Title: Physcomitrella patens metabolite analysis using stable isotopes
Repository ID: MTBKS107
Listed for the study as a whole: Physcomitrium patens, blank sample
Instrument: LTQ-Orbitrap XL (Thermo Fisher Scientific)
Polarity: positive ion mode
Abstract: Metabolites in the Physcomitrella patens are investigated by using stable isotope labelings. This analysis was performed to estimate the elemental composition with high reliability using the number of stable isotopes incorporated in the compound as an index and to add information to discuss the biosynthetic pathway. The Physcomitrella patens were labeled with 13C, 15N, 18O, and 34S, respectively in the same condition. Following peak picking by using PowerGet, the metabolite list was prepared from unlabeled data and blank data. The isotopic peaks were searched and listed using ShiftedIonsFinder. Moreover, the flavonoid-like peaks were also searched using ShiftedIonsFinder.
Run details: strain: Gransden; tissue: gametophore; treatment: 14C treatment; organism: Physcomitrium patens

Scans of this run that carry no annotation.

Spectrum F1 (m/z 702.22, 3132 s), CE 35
peaks = [(207.06, 9), (223.09, 15), (267.06, 16), (281.20, 20), (297.02, 17), (314.34, 7), (341.12, 21), (355.14, 30), (370.91, 49), (428.96, 100), (444.92, 86), (503.13, 8), (518.88, 11), (665.84, 13), (666.70, 65), (683.78, 14), (684.48, 9), (685.31, 16)]

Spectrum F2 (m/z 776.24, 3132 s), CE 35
peaks = [(265.20, 9), (267.15, 21), (281.14, 84), (296.95, 23), (341.07, 28), (355.13, 27), (370.93, 43), (428.55, 12), (429.20, 52), (444.97, 38), (502.21, 8), (502.88, 100), (513.29, 7), (518.78, 29), (739.91, 36), (740.58, 66), (757.51, 11), (758.43, 13)]

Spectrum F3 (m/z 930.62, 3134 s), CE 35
peaks = [(338.38, 12), (391.21, 7), (425.31, 9), (571.82, 56), (589.49, 79), (590.53, 100), (600.84, 7), (646.81, 9), (653.22, 13), (663.58, 7), (724.03, 7), (733.53, 7), (734.60, 13), (774.81, 7), (831.56, 10), (850.59, 11), (873.28, 10), (914.27, 13)]

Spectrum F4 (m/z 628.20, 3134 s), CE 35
peaks = [(191.00, 6), (207.15, 19), (223.13, 24), (267.09, 8), (355.12, 44), (371.00, 100), (374.31, 6), (375.31, 10), (392.93, 5), (415.44, 4), (429.00, 4), (445.01, 33), (535.50, 5), (546.36, 4), (592.67, 37), (608.92, 7), (609.64, 26), (610.54, 16)]

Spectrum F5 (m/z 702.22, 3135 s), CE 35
peaks = [(207.10, 10), (223.12, 14), (249.01, 5), (265.06, 5), (267.08, 17), (281.19, 22), (297.05, 14), (314.20, 4), (341.18, 23), (355.11, 36), (371.05, 50), (429.10, 100), (444.90, 93), (462.45, 4), (665.77, 18), (666.57, 65), (683.87, 29), (685.27, 17)]

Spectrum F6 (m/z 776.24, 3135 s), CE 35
peaks = [(265.12, 12), (267.11, 14), (281.14, 92), (297.03, 15), (325.18, 13), (341.27, 26), (355.01, 49), (370.98, 60), (429.03, 68), (444.96, 47), (456.46, 12), (502.18, 9), (503.01, 100), (518.85, 18), (713.04, 10), (739.60, 21), (740.52, 100), (757.80, 16)]

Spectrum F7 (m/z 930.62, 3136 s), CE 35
peaks = [(337.40, 8), (452.43, 6), (572.33, 23), (589.50, 100), (590.54, 90), (619.25, 11), (652.35, 7), (709.16, 7), (716.75, 6), (733.32, 12), (734.53, 20), (847.51, 6), (864.11, 8), (869.80, 7), (871.16, 10), (886.04, 14), (895.30, 9), (913.49, 17)]

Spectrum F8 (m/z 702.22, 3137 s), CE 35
peaks = [(207.08, 6), (223.14, 16), (267.13, 12), (281.06, 15), (297.04, 10), (314.27, 7), (341.16, 19), (355.12, 30), (371.02, 48), (429.12, 100), (444.91, 90), (462.50, 5), (518.85, 8), (665.76, 13), (666.62, 57), (683.50, 18), (684.36, 4), (685.17, 15)]

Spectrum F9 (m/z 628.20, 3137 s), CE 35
peaks = [(191.14, 5), (207.08, 18), (223.12, 33), (267.16, 7), (355.09, 54), (370.93, 100), (374.37, 8), (375.30, 13), (388.29, 5), (429.05, 5), (444.94, 55), (535.19, 12), (563.90, 6), (582.37, 6), (592.63, 53), (609.24, 34), (610.15, 32), (611.23, 5)]

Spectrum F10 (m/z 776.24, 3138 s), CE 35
peaks = [(251.03, 10), (265.17, 10), (267.11, 24), (281.16, 85), (297.04, 19), (340.98, 21), (355.06, 20), (371.00, 37), (429.03, 54), (444.92, 42), (502.77, 100), (513.29, 10), (518.81, 24), (740.09, 73), (740.80, 45), (757.59, 17), (758.48, 10), (759.26, 14)]

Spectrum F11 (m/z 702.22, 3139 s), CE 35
peaks = [(207.10, 10), (223.07, 12), (267.07, 16), (281.07, 18), (297.11, 10), (314.39, 5), (341.07, 19), (355.17, 29), (370.49, 6), (371.09, 45), (428.97, 100), (444.95, 75), (518.95, 8), (665.63, 10), (666.65, 68), (683.35, 13), (684.09, 17), (685.27, 14)]

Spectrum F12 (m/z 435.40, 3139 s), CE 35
peaks = [(154.09, 49), (171.15, 100), (400.46, 6), (418.34, 85)]

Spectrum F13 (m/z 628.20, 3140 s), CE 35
peaks = [(190.94, 7), (207.16, 18), (223.13, 38), (267.02, 10), (280.90, 7), (355.11, 43), (370.94, 100), (374.36, 12), (375.27, 9), (429.07, 4), (444.99, 41), (581.90, 5), (582.54, 4), (591.97, 10), (592.76, 34), (608.46, 4), (609.40, 31), (610.35, 29)]

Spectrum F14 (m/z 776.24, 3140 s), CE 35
peaks = [(265.12, 12), (267.01, 22), (281.20, 99), (296.85, 12), (341.11, 20), (355.11, 32), (370.45, 12), (371.13, 44), (428.47, 17), (429.15, 50), (444.98, 47), (502.98, 100), (519.02, 14), (713.24, 14), (739.75, 23), (740.50, 81), (757.49, 17), (759.43, 15)]

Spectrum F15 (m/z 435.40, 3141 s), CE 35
peaks = [(154.09, 44), (155.20, 5), (171.19, 100), (172.25, 8), (400.36, 4), (401.44, 2), (417.63, 11), (418.38, 59), (419.44, 19)]

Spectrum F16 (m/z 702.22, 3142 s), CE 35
peaks = [(207.03, 10), (223.12, 13), (267.15, 14), (281.07, 21), (296.91, 13), (341.07, 22), (355.07, 27), (371.02, 43), (429.06, 100), (444.98, 84), (502.96, 6), (519.01, 6), (656.48, 5), (666.45, 70), (682.94, 9), (683.64, 8), (684.30, 15), (685.30, 11)]

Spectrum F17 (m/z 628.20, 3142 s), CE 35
peaks = [(191.15, 4), (207.05, 17), (223.20, 36), (267.11, 7), (281.08, 6), (297.01, 5), (355.13, 44), (371.04, 100), (374.42, 4), (375.29, 11), (429.25, 5), (444.88, 51), (535.34, 6), (564.16, 4), (582.00, 5), (592.53, 45), (609.27, 31), (610.26, 21)]

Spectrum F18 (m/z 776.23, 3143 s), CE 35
peaks = [(267.10, 20), (281.19, 68), (296.90, 9), (325.12, 11), (341.09, 21), (355.06, 34), (370.97, 54), (427.34, 7), (428.45, 11), (429.09, 35), (444.86, 47), (475.54, 7), (502.78, 100), (518.86, 28), (713.34, 11), (740.43, 93), (757.44, 8), (758.55, 11)]

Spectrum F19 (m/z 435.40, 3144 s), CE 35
peaks = [(154.13, 45), (155.21, 4), (171.16, 100), (172.26, 8), (400.36, 3), (401.50, 3), (417.32, 5), (418.42, 67), (419.43, 18)]

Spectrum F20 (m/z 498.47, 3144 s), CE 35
peaks = [(172.19, 7), (236.15, 2), (270.35, 13), (298.34, 33), (435.30, 100), (449.40, 2), (451.91, 5), (452.91, 15), (480.42, 5)]

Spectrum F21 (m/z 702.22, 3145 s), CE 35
peaks = [(207.17, 6), (223.10, 15), (251.04, 5), (267.14, 10), (281.05, 15), (297.03, 20), (341.10, 18), (355.20, 35), (370.97, 53), (429.11, 100), (444.98, 80), (503.20, 5), (518.77, 5), (666.00, 26), (666.67, 55), (683.36, 20), (684.22, 18), (685.28, 12)]

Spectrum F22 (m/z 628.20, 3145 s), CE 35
peaks = [(207.20, 14), (223.09, 22), (267.05, 12), (355.05, 39), (370.95, 100), (374.39, 8), (375.32, 13), (392.91, 6), (444.93, 39), (535.46, 9), (536.41, 5), (563.67, 5), (591.58, 8), (592.71, 34), (608.76, 9), (609.51, 20), (610.22, 19), (611.06, 9)]

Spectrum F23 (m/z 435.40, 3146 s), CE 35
peaks = [(154.16, 48), (155.17, 4), (171.14, 100), (172.17, 8), (400.42, 4), (401.45, 3), (418.32, 73), (419.46, 19)]

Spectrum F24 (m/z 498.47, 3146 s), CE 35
peaks = [(172.22, 9), (270.28, 34), (298.39, 36), (434.76, 12), (435.41, 100), (449.27, 2), (452.52, 12), (453.29, 7), (467.27, 3), (480.23, 4), (481.02, 3)]

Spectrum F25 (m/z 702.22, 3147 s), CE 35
peaks = [(207.15, 7), (223.16, 11), (265.08, 4), (267.07, 16), (281.23, 19), (296.92, 14), (341.08, 22), (355.17, 29), (370.95, 44), (429.04, 100), (444.91, 84), (518.96, 8), (666.01, 24), (666.71, 37), (682.65, 4), (683.51, 15), (684.63, 13), (685.42, 17)]

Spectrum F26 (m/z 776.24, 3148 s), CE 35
peaks = [(265.21, 9), (267.14, 17), (281.11, 82), (296.98, 13), (341.09, 18), (355.12, 40), (370.94, 67), (429.07, 50), (444.80, 37), (456.40, 10), (473.28, 9), (502.34, 31), (503.00, 74), (518.79, 15), (573.50, 9), (739.82, 30), (740.63, 100), (757.41, 17)]

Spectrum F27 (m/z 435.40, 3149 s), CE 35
peaks = [(154.16, 45), (155.11, 4), (171.18, 100), (172.28, 7), (400.35, 4), (401.44, 3), (418.33, 80), (419.42, 20)]

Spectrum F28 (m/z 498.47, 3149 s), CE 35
peaks = [(172.26, 5), (270.29, 32), (298.32, 45), (417.27, 2), (434.65, 6), (435.28, 100), (451.98, 2), (453.00, 19), (467.34, 3), (479.46, 2), (480.33, 7), (481.23, 4)]

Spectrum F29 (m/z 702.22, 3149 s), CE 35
peaks = [(207.16, 7), (223.12, 12), (267.03, 12), (281.19, 14), (297.08, 7), (314.46, 6), (341.06, 15), (355.08, 33), (370.94, 48), (428.99, 100), (444.89, 68), (518.76, 8), (650.66, 6), (665.77, 15), (666.58, 59), (683.66, 13), (684.52, 8), (685.42, 25)]

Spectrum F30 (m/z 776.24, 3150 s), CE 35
peaks = [(267.08, 11), (281.19, 69), (296.96, 12), (325.01, 12), (341.01, 20), (355.09, 35), (371.03, 33), (388.58, 13), (428.52, 15), (429.20, 52), (444.95, 39), (456.46, 8), (502.83, 100), (518.91, 13), (739.82, 16), (740.68, 48), (757.41, 10), (758.30, 14)]

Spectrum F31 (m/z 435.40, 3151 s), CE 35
peaks = [(154.16, 46), (155.22, 3), (171.16, 100), (172.16, 8), (400.43, 4), (401.47, 2), (418.30, 76), (419.39, 18)]

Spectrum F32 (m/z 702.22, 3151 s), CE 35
peaks = [(207.13, 6), (223.12, 14), (251.11, 5), (267.03, 14), (281.17, 17), (296.95, 16), (341.06, 24), (355.16, 26), (371.10, 46), (428.94, 100), (444.97, 74), (650.34, 5), (665.95, 17), (666.63, 44), (682.82, 7), (683.62, 18), (684.79, 9), (685.42, 12)]

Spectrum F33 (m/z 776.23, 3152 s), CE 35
peaks = [(251.11, 8), (267.07, 12), (281.12, 80), (297.04, 15), (325.04, 11), (341.24, 14), (355.16, 32), (370.97, 49), (428.32, 11), (429.09, 58), (444.95, 32), (502.85, 100), (518.73, 25), (713.36, 7), (739.43, 9), (740.43, 80), (757.63, 9), (759.47, 9)]

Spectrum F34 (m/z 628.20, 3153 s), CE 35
peaks = [(191.12, 8), (207.12, 26), (223.13, 36), (267.13, 11), (297.10, 10), (355.20, 52), (371.08, 100), (375.14, 18), (382.88, 6), (429.05, 7), (444.93, 43), (535.40, 9), (564.13, 11), (592.72, 51), (608.63, 8), (609.44, 30), (610.19, 19), (610.93, 19)]

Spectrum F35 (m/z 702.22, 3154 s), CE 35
peaks = [(207.14, 9), (223.15, 13), (267.02, 8), (281.17, 17), (296.90, 16), (314.21, 5), (341.05, 9), (355.11, 26), (370.98, 50), (429.01, 78), (444.91, 100), (518.76, 9), (650.50, 8), (665.66, 11), (666.52, 69), (682.44, 4), (683.38, 8), (685.22, 7)]

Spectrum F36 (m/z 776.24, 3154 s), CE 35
peaks = [(248.90, 8), (250.96, 8), (267.07, 14), (281.14, 72), (297.07, 6), (325.09, 9), (341.21, 21), (355.01, 33), (370.95, 47), (428.99, 44), (444.98, 37), (502.85, 100), (518.68, 14), (739.53, 13), (740.45, 84), (757.45, 16), (759.17, 12), (759.79, 8)]

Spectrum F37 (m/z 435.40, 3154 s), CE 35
peaks = [(154.19, 45), (171.15, 100), (400.52, 5), (417.35, 7), (418.40, 77)]

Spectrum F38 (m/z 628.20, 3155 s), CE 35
peaks = [(191.10, 7), (207.00, 18), (223.13, 29), (267.16, 6), (281.23, 7), (296.95, 8), (355.04, 46), (370.97, 100), (374.47, 5), (375.35, 13), (444.95, 34), (535.09, 9), (564.08, 7), (582.12, 5), (592.78, 38), (608.14, 6), (609.34, 27), (610.33, 34)]

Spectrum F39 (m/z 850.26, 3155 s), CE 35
peaks = [(251.15, 7), (267.01, 19), (281.17, 26), (325.05, 11), (341.13, 20), (355.08, 100), (371.16, 20), (429.13, 28), (445.05, 30), (502.82, 21), (518.73, 7), (576.36, 15), (786.15, 5), (813.79, 17), (814.43, 52), (815.15, 23), (832.21, 7), (833.41, 15)]

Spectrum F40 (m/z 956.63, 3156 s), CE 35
peaks = [(337.39, 2), (597.56, 14), (615.46, 100), (759.41, 5)]

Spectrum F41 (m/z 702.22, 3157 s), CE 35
peaks = [(207.11, 7), (223.11, 16), (267.16, 17), (281.04, 24), (297.02, 17), (341.10, 21), (355.15, 31), (371.08, 43), (428.99, 100), (444.50, 14), (445.11, 64), (518.89, 9), (650.57, 7), (665.39, 9), (666.61, 55), (683.45, 20), (684.54, 7), (685.28, 12)]

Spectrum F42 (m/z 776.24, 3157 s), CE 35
peaks = [(249.05, 7), (265.07, 6), (267.14, 26), (281.19, 100), (296.98, 15), (325.20, 8), (341.05, 33), (355.11, 31), (370.97, 58), (388.76, 6), (429.07, 83), (444.92, 46), (502.83, 100), (519.02, 18), (739.56, 18), (740.48, 87), (757.56, 17), (758.71, 16)]

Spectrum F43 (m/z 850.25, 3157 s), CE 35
peaks = [(251.04, 7), (267.16, 20), (281.09, 42), (298.52, 6), (325.04, 7), (341.16, 16), (355.09, 100), (370.97, 24), (429.00, 16), (444.95, 24), (502.61, 16), (503.32, 9), (576.62, 17), (595.22, 6), (813.99, 40), (814.80, 25), (831.70, 9), (833.31, 15)]

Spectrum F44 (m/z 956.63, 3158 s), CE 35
peaks = [(285.09, 8), (337.28, 9), (422.29, 6), (447.17, 6), (489.62, 6), (598.49, 14), (615.47, 33), (616.54, 100), (659.45, 6), (661.42, 7), (675.65, 8), (700.20, 6), (702.35, 9), (856.66, 5), (920.39, 11), (922.08, 5), (938.87, 7), (939.72, 15)]

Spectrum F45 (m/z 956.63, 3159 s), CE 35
peaks = [(335.37, 2), (337.33, 3), (597.56, 13), (615.47, 100), (759.48, 5)]

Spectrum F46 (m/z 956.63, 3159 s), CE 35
peaks = [(327.22, 7), (335.35, 8), (426.37, 6), (430.10, 6), (598.55, 21), (615.53, 46), (616.51, 100), (659.45, 14), (660.40, 16), (684.91, 8), (700.12, 10), (702.77, 7), (760.35, 6), (824.81, 6), (893.52, 8), (910.43, 7), (938.67, 12), (939.48, 6)]

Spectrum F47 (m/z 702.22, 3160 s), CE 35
peaks = [(207.22, 9), (223.08, 13), (267.08, 16), (281.06, 21), (296.95, 10), (341.19, 20), (355.10, 28), (371.03, 46), (429.06, 100), (444.97, 81), (518.76, 8), (650.48, 6), (665.90, 22), (666.65, 40), (683.05, 5), (683.76, 12), (684.39, 6), (685.27, 9)]

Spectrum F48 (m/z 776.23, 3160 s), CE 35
peaks = [(265.17, 20), (267.17, 31), (281.15, 100), (297.02, 13), (325.09, 13), (341.02, 21), (355.15, 50), (370.90, 65), (388.61, 14), (429.10, 57), (445.02, 53), (455.36, 13), (502.28, 30), (503.07, 97), (518.78, 33), (740.05, 59), (740.67, 59), (757.66, 12)]

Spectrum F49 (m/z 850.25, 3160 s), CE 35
peaks = [(251.07, 6), (267.07, 13), (281.06, 25), (296.89, 4), (325.15, 6), (340.99, 13), (355.12, 100), (371.00, 31), (428.94, 17), (445.01, 22), (502.89, 27), (518.82, 9), (576.74, 6), (813.75, 25), (814.54, 56), (831.48, 9), (832.62, 7), (833.58, 12)]

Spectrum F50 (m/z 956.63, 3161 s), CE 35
peaks = [(335.35, 3), (337.42, 3), (597.53, 14), (615.44, 100), (759.37, 6)]

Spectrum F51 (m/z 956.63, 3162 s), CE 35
peaks = [(300.55, 14), (431.05, 14), (432.08, 16), (432.93, 13), (494.36, 14), (505.14, 11), (532.59, 19), (534.41, 17), (597.51, 21), (598.62, 73), (607.23, 12), (615.67, 93), (616.50, 100), (660.55, 59), (688.56, 24), (724.14, 12), (753.34, 12), (760.60, 33)]

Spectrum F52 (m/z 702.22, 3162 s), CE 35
peaks = [(207.11, 9), (223.14, 13), (267.09, 15), (281.19, 19), (297.02, 13), (314.38, 6), (341.09, 22), (355.17, 31), (371.03, 52), (429.01, 100), (445.01, 88), (518.81, 13), (665.25, 6), (666.50, 64), (682.77, 6), (683.70, 15), (684.48, 11), (685.40, 10)]

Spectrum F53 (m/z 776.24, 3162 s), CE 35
peaks = [(267.03, 11), (281.17, 84), (297.08, 14), (341.05, 24), (355.12, 24), (371.15, 48), (427.27, 10), (428.47, 10), (429.13, 44), (445.00, 48), (456.44, 16), (502.88, 100), (519.12, 8), (601.45, 11), (739.52, 11), (740.30, 65), (740.92, 39), (757.50, 12)]

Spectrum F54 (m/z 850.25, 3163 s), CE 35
peaks = [(251.09, 8), (267.18, 19), (281.07, 35), (297.07, 6), (298.82, 3), (325.25, 5), (327.11, 3), (341.05, 14), (355.15, 100), (371.00, 23), (429.03, 28), (445.00, 22), (502.95, 21), (518.86, 11), (576.38, 11), (813.87, 34), (814.64, 63), (833.17, 8)]

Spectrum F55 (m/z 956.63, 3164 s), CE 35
peaks = [(335.35, 3), (337.37, 3), (597.53, 15), (615.48, 100), (759.41, 7)]

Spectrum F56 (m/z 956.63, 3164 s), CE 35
peaks = [(336.58, 9), (337.51, 7), (407.87, 3), (426.45, 2), (432.01, 5), (507.44, 3), (520.28, 3), (560.30, 3), (598.80, 12), (615.49, 43), (616.40, 100), (617.23, 4), (724.74, 3), (742.61, 10), (778.21, 3), (894.33, 4), (938.66, 4), (939.70, 4)]

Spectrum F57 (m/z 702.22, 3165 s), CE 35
peaks = [(207.13, 10), (222.99, 15), (249.02, 5), (267.00, 17), (281.11, 24), (297.04, 14), (340.98, 19), (355.04, 31), (370.97, 59), (429.10, 100), (444.44, 18), (445.06, 88), (518.81, 9), (665.78, 18), (666.58, 72), (683.11, 7), (683.78, 13), (685.08, 18)]

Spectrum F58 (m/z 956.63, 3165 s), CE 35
peaks = [(337.29, 42), (358.85, 9), (403.40, 10), (497.28, 8), (553.75, 9), (571.37, 38), (589.47, 100), (598.64, 9), (599.67, 9), (616.56, 18), (617.57, 46), (638.45, 12), (661.33, 10), (689.27, 11), (741.32, 9), (914.53, 9), (939.76, 10), (940.78, 24)]

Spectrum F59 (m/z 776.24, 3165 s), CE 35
peaks = [(249.01, 9), (267.16, 12), (281.04, 94), (296.96, 22), (298.78, 8), (341.20, 20), (355.16, 33), (371.07, 32), (428.37, 6), (429.08, 36), (445.02, 28), (456.35, 10), (502.97, 100), (518.70, 15), (740.34, 69), (741.02, 12), (757.39, 7), (758.38, 9)]

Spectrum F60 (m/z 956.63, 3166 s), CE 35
peaks = [(335.30, 2), (337.28, 2), (597.53, 15), (615.46, 100), (759.38, 6)]

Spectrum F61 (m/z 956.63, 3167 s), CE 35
peaks = [(439.29, 4), (447.20, 6), (477.53, 3), (587.71, 3), (598.38, 18), (599.18, 3), (615.55, 31), (616.54, 100), (658.37, 2), (684.00, 2), (723.14, 3), (760.36, 5), (779.12, 2), (882.59, 2), (893.77, 4), (911.59, 4), (939.01, 4), (942.67, 4)]

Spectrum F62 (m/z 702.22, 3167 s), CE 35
peaks = [(207.11, 8), (223.11, 11), (267.07, 10), (281.16, 20), (296.99, 13), (314.45, 4), (341.11, 11), (355.09, 29), (371.03, 45), (428.46, 4), (429.07, 100), (444.96, 82), (519.02, 5), (665.62, 5), (666.48, 56), (683.45, 12), (684.34, 8), (685.28, 8)]

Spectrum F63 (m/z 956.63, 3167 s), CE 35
peaks = [(307.09, 17), (309.30, 14), (430.95, 9), (433.36, 10), (445.35, 9), (473.39, 10), (501.32, 27), (503.21, 19), (571.97, 17), (589.02, 15), (589.65, 64), (599.56, 18), (614.91, 13), (616.40, 33), (617.59, 100), (676.59, 16), (712.72, 10), (940.54, 20)]

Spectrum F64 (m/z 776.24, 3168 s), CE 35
peaks = [(222.90, 7), (249.15, 8), (265.15, 9), (267.15, 22), (281.12, 86), (296.88, 11), (324.97, 11), (341.08, 15), (355.02, 28), (371.09, 45), (388.48, 9), (428.88, 59), (445.01, 55), (456.31, 8), (502.95, 95), (519.02, 13), (740.04, 48), (740.73, 100)]

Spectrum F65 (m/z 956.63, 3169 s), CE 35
peaks = [(335.33, 2), (337.29, 3), (597.48, 15), (615.48, 100), (759.41, 6)]

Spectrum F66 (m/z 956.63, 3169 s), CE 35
peaks = [(336.51, 5), (337.96, 6), (360.32, 4), (370.83, 4), (431.07, 4), (448.29, 3), (461.38, 6), (485.75, 4), (524.62, 5), (597.50, 5), (598.58, 15), (615.70, 62), (616.54, 100), (683.57, 6), (759.32, 4), (893.61, 5), (911.47, 5), (938.90, 10)]

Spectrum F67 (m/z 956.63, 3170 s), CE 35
peaks = [(311.49, 23), (355.26, 14), (505.88, 29), (534.68, 16), (571.49, 58), (589.48, 100), (598.63, 26), (599.59, 12), (609.53, 15), (615.68, 19), (617.59, 63), (681.79, 16), (725.28, 14), (743.52, 14), (747.68, 13), (795.70, 14), (797.64, 12), (861.39, 10)]

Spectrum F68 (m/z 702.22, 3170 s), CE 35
peaks = [(207.14, 10), (222.99, 16), (267.13, 14), (281.14, 16), (297.09, 12), (341.13, 17), (355.13, 26), (370.42, 7), (371.05, 48), (429.07, 100), (444.86, 99), (503.14, 5), (518.87, 7), (665.86, 23), (666.74, 47), (683.62, 13), (684.39, 7), (685.22, 11)]

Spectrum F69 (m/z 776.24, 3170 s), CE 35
peaks = [(249.16, 18), (266.99, 17), (281.07, 91), (296.89, 14), (298.66, 10), (340.97, 19), (355.12, 22), (370.95, 32), (429.05, 71), (444.35, 27), (445.05, 42), (456.41, 9), (502.10, 25), (502.94, 100), (518.58, 38), (739.82, 48), (740.66, 83), (757.72, 13)]

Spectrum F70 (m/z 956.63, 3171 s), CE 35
peaks = [(335.40, 2), (337.40, 2), (597.58, 13), (615.49, 100), (759.26, 6)]

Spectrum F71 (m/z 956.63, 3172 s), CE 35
peaks = [(337.11, 13), (343.12, 4), (358.13, 7), (383.67, 4), (408.30, 6), (430.30, 5), (504.81, 10), (523.56, 12), (524.32, 7), (597.49, 19), (598.45, 14), (615.53, 42), (616.46, 100), (653.49, 5), (686.20, 6), (760.41, 8), (796.53, 8), (813.85, 13)]

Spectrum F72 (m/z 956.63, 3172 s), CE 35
peaks = [(337.26, 14), (339.52, 10), (345.21, 7), (375.61, 17), (428.89, 8), (514.33, 14), (571.62, 54), (589.57, 100), (595.02, 8), (599.70, 10), (615.51, 18), (616.82, 14), (617.62, 36), (702.65, 11), (717.81, 12), (760.91, 8), (879.03, 8), (907.30, 9)]

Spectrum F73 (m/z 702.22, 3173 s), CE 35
peaks = [(207.08, 13), (223.00, 18), (267.10, 20), (281.10, 24), (297.08, 17), (314.71, 7), (341.11, 20), (355.08, 34), (371.04, 62), (429.06, 100), (444.46, 11), (445.08, 93), (518.71, 10), (656.20, 6), (665.74, 6), (666.56, 79), (683.71, 10), (684.68, 17)]

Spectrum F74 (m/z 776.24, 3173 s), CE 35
peaks = [(249.11, 11), (251.05, 8), (265.08, 7), (266.94, 12), (281.15, 82), (297.08, 11), (341.10, 20), (355.18, 21), (371.04, 38), (415.04, 8), (429.01, 52), (444.95, 41), (455.41, 8), (502.37, 15), (503.06, 89), (518.81, 22), (713.32, 10), (740.38, 100)]
